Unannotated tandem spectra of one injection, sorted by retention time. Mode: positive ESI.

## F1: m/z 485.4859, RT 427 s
89.0760 2
95.1050 2
137.0882 2
308.3068 1
311.3617 9
312.3624 3
424.4874 2
435.4760 1
464.4913 10
465.4922 5
466.5058 1
482.5038 16
483.5100 11
485.4865 100

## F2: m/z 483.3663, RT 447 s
311.2978 1
435.3872 1
436.3890 1
464.3879 7
465.3931 3
466.3969 1
481.3479 1
483.3661 100

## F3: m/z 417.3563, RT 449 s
83.0843 2
89.0585 4
109.1010 3
119.0825 3
121.0623 3
137.0599 4
138.0641 4
150.0655 4
151.0732 3
175.0741 6
177.0901 22
178.0966 3
311.2944 100
312.2976 17

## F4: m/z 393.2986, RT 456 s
149.0231 17
150.0270 1
167.0329 2
281.1724 2
391.3029 1
393.2981 100

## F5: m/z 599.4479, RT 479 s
597.4335 89
599.4481 100

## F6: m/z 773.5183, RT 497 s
87.0446 1
89.0591 1
171.1377 26
199.1691 6
227.2008 51
228.2006 1
255.2309 6
283.2632 21
311.2941 3
769.5469 1
771.5285 5
773.5194 100

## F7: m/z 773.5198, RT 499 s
87.0417 1
89.0583 1
98.9840 1
133.0863 2
137.1338 1
171.1379 21
199.1682 2
227.2011 37
255.2297 3
283.2639 20
311.2986 2
771.5248 5
771.6280 1
773.5196 100

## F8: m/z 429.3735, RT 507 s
137.0957 5
149.0962 7
163.1117 13
165.0908 71
166.0946 5
177.0919 9
191.1058 8
205.1223 8
219.1380 7
233.1538 5
303.2326 5
411.3611 4
427.3568 4
429.3737 100

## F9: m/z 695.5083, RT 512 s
81.0676 1
89.0589 2
133.0841 3
171.1402 2
177.1134 2
227.2021 17
228.2022 7
283.2615 2
311.2928 1
367.3577 29
368.3606 8
692.5627 4
693.5659 3
695.5085 100

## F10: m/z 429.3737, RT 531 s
109.0649 7
135.0806 8
149.0947 11
163.1120 16
165.0912 89
166.0953 10
175.1106 6
177.0896 11
205.1202 10
219.1360 6
385.3477 11
386.3523 34
427.3924 13
429.3731 100

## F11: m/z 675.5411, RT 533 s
199.1691 2
227.2002 100
228.2037 12
255.2319 100
256.2352 15
283.2628 2

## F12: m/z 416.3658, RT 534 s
122.0725 6
123.0806 7
135.0793 4
150.0671 18
151.0752 100
152.0807 10
163.0759 3
177.0901 6
191.1065 14
414.4016 2
416.3658 94

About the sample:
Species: Homo sapiens
Acquired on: maXis
Method: maXis QTOF LC-MS
Title: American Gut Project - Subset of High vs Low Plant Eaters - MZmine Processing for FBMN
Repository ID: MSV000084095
